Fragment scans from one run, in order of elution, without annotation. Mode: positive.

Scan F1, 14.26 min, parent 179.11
major (> 20 %): 118.9477 137.0088 161.0363. moderate (5–20 %): 133.0742. minor (≤ 5 %): 94.9631 120.9587 122.9281 151.0738.

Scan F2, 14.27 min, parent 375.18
major (> 20 %): 329.1039 356.1240 357.1129. moderate (5–20 %): 311.0323 312.2491 313.1107 315.0775 331.2392 339.0370 358.0891. minor (≤ 5 %): 293.1155 328.3167 330.1976 333.0980 338.0944 343.1508 345.2331 347.1543.

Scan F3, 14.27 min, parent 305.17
major (> 20 %): 287.0562. moderate (5–20 %): 231.2277 241.2961 245.1294 259.0153 269.0131 277.1359. minor (≤ 5 %): 199.0968 205.1370 207.2467 227.1279 247.1447 249.1708 260.2518 261.0517 263.1736 285.9952 288.0225.

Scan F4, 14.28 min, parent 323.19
major (> 20 %): 305.0521. moderate (5–20 %): 277.0455 279.0768 287.1153. minor (≤ 5 %): 235.1798 241.0417 245.1106 249.2914 259.1838 261.1034 263.1692 265.1751 278.2561 291.1114 295.0205 306.0750.

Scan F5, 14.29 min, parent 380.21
major (> 20 %): 190.0384 276.0837 338.1597 362.1616 363.0347. moderate (5–20 %): 116.0947 232.9612 234.0741 294.2925 317.0460 334.0893 335.1003 344.1138 345.1304. minor (≤ 5 %): 117.1125 172.2031 306.3658 320.1850.

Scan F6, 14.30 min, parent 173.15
major (> 20 %): 131.8852 136.9965 155.0394. moderate (5–20 %): 131.0405 145.0656 158.0784. minor (≤ 5 %): 73.0632 81.0187 82.8947 95.0667 99.0442 113.0933 118.9519.

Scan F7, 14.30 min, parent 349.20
major (> 20 %): 331.0858. moderate (5–20 %): 285.0952 289.0300 303.1415 313.1734 332.1384. minor (≤ 5 %): 203.0691 223.0784 257.0377 269.1862 271.2219 274.9206 287.0916 291.1865 299.0693 305.1732 317.1781 321.1045.

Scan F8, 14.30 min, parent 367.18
major (> 20 %): 349.0944. moderate (5–20 %): 302.9951 307.0365 321.0394 322.1010 331.0439 350.2527. minor (≤ 5 %): 236.1697 261.0903 285.2912 287.0537 294.8870 313.1628 320.3154 325.1864 331.9496 339.0734 348.0534.

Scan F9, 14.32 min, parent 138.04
major (> 20 %): 95.9082 96.9032 109.8947 120.0115 121.1057. moderate (5–20 %): 81.9551 95.0320 107.9444. minor (≤ 5 %): 54.9455 69.0411 94.0292 125.0362.

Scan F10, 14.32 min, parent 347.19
major (> 20 %): 301.1385 329.0426. moderate (5–20 %): 183.0169 255.1028 257.1656 283.0538 287.1737 302.0407 311.1653 319.1861 330.1699. minor (≤ 5 %): 227.0480 245.1306 259.1929 269.2538 285.2376 315.0710 328.4005.

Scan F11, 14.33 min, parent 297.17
major (> 20 %): 279.0638. moderate (5–20 %): 236.9984 251.1474 253.1045 261.0749 269.1250 280.0793. minor (≤ 5 %): 169.0509 195.0130 217.0149 233.0524 234.9704 235.9282 239.0125 252.1183 255.0069 264.9827.

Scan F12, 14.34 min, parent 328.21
major (> 20 %): 154.8831 283.0600 310.1399 310.9762. moderate (5–20 %): 265.2478 282.0269 286.0652 292.7574. minor (≤ 5 %): 266.2668 268.0392 270.3188 271.9794 275.0847 284.3105 292.0943 293.2986 296.1563 300.2511.

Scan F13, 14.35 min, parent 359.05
major (> 20 %): 341.0752. moderate (5–20 %): 295.2435 313.1553 323.0629 340.0988 342.1757. minor (≤ 5 %): 269.1995 285.0886 297.1434 299.2852 312.2552 314.2254 315.1648 331.3145.

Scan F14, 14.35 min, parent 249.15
major (> 20 %): 203.0138 230.9974. moderate (5–20 %): 109.0241 175.0190 189.1721 207.0580 213.2170 221.0685 249.1528. minor (≤ 5 %): 147.0039 148.9534 161.0601 185.0902 187.0209 192.9365 205.1192 232.1607 234.1436.

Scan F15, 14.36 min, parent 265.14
major (> 20 %): 247.0562. moderate (5–20 %): 203.1153 205.0060 219.0783 223.1031 229.0421 237.0415. minor (≤ 5 %): 165.1568 187.1045 191.1104 193.1171 195.1919 201.0794 207.0979 209.1663 221.2067 233.0107 248.0932.

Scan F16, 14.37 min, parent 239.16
major (> 20 %): 192.9823 221.0465. moderate (5–20 %): 175.0437 178.9536 197.0366 203.1311 211.1085. minor (≤ 5 %): 151.0373 161.1425 163.1004 165.0671 167.1024 180.9683 182.9786 195.0426 222.0702.

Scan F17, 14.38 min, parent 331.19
major (> 20 %): 313.0885. moderate (5–20 %): 266.9977 271.1278 285.2146 287.2529 289.2257 295.0770 303.0999 314.1023. minor (≤ 5 %): 203.2076 211.1495 243.0497 253.0840 257.0059 269.0678 286.0008 288.0971 299.2087.

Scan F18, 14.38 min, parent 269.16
major (> 20 %): 251.0793. moderate (5–20 %): 146.9827 163.0242 189.1183 201.1306 209.1754 219.1053 223.1198 233.0886 241.1100. minor (≤ 5 %): 133.1654 179.0158 181.1239 191.1471 193.1338 205.1858 227.0887 252.0314.

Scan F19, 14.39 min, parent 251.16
major (> 20 %): 233.0763. moderate (5–20 %): 190.9638 205.1075 209.1444 215.0610 223.1523. minor (≤ 5 %): 123.1105 151.1998 177.0853 178.8986 187.0158 189.0704 192.9958 194.9781 197.0697 207.1694 234.0017.

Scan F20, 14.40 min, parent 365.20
major (> 20 %): 329.0725 347.0646. moderate (5–20 %): 305.1378 319.1286 348.0965. minor (≤ 5 %): 230.1628 259.1813 261.1269 293.2024 301.1406 303.2245 320.0164 321.1848 332.9357 337.2507 346.0985.

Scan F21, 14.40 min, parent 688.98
major (> 20 %): 634.4705 645.1230 652.2799 652.9490 670.0875 671.0292. moderate (5–20 %): 450.2034 556.3861 564.2076 589.2408 624.5034 628.1951 644.0216 653.5190 657.2443 658.2985 671.7401 679.9715.

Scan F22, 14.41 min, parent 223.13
major (> 20 %): 177.0021 205.0510. moderate (5–20 %): 148.9957 163.0089 164.9881 181.0562 187.0813 195.0910. minor (≤ 5 %): 84.9427 120.9732 123.0374 134.9791 139.1262 145.0228 147.0701 161.0701 167.0438 204.0912.

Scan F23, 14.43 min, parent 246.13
major (> 20 %): 141.9783 204.0517 228.0817. moderate (5–20 %): 190.0222 200.1316 201.1263 214.0408 218.1568 228.9753. minor (≤ 5 %): 98.0336 162.1209 168.1301 185.9735 186.9613 188.2200 202.0889 218.7953 231.0882.

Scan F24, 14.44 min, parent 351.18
major (> 20 %): 315.0862 333.0847. moderate (5–20 %): 273.1376 287.0483 305.1075 332.0626 334.0461. minor (≤ 5 %): 205.1278 259.1393 269.0859 289.0538 295.0942 306.1509 307.2312 323.2104.

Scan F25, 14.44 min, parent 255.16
major (> 20 %): 237.0589. moderate (5–20 %): 194.9982 209.0037 211.0744 219.0936 227.1698 237.9053. minor (≤ 5 %): 125.1300 169.0508 181.0722 182.9075 186.9989 193.1607 196.1523 197.0600 213.0414.

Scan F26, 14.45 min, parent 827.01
major (> 20 %): 752.2712 782.3585 783.2595 790.2308 791.1479 794.2778 798.5521 808.1876 808.9348 809.4474. moderate (5–20 %): 333.3186 496.7483 512.4567 570.2388 579.0580 720.5822 731.8125 765.1055.

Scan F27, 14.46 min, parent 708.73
major (> 20 %): 672.1868 673.2179 690.1534 691.0902. moderate (5–20 %): 637.1116 646.1932 647.2780 648.1628 654.2992 662.6738 665.4062 691.6341. minor (≤ 5 %): 375.2131 551.9805 554.2399 605.4033 611.3171 645.4377.

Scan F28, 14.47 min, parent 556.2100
major (> 20 %): 521.0576 537.1486 538.1815 539.0203. moderate (5–20 %): 389.2965 492.3085 493.1014 511.1113 513.1309 519.2117 519.9970 540.2661. minor (≤ 5 %): 465.5245 491.3425 502.1345 509.3051 512.2897 529.2298.

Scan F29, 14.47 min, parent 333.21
major (> 20 %): 315.0787. moderate (5–20 %): 271.1223 287.0279 289.0248 297.0914 305.0695 316.0660. minor (≤ 5 %): 230.9768 233.1324 245.1068 249.2057 255.1110 259.1678 269.2072 273.0933.

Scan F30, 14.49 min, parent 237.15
major (> 20 %): 219.0724. moderate (5–20 %): 163.0792 176.9959 179.0650 191.0109 195.1102 201.1533 209.1131. minor (≤ 5 %): 149.0437 151.0406 159.1262 173.0413 175.0605 180.9921 192.9544 220.0501 222.2084.

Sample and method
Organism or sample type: Spheciospongia vesparium
Instrument: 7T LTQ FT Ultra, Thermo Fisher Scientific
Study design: Dissolved organic matter in reef seawater was profiled to test how sponge metabolism changes its composition. Seawater entering (inhalant) and exiting (exhalent) two Caribbean sponge species was compared with off reef seawater.
Material: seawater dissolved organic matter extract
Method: reverse phase LC, positive ESI, FT-ICR
Setting: near-shore hard bottom reef
Treatment: exhalent seawater
Study: MetaboLights MTBLS281 - GNPS Sponge exhalent seawater contains a unique chemical profile of dissolved organic matter
MassIVE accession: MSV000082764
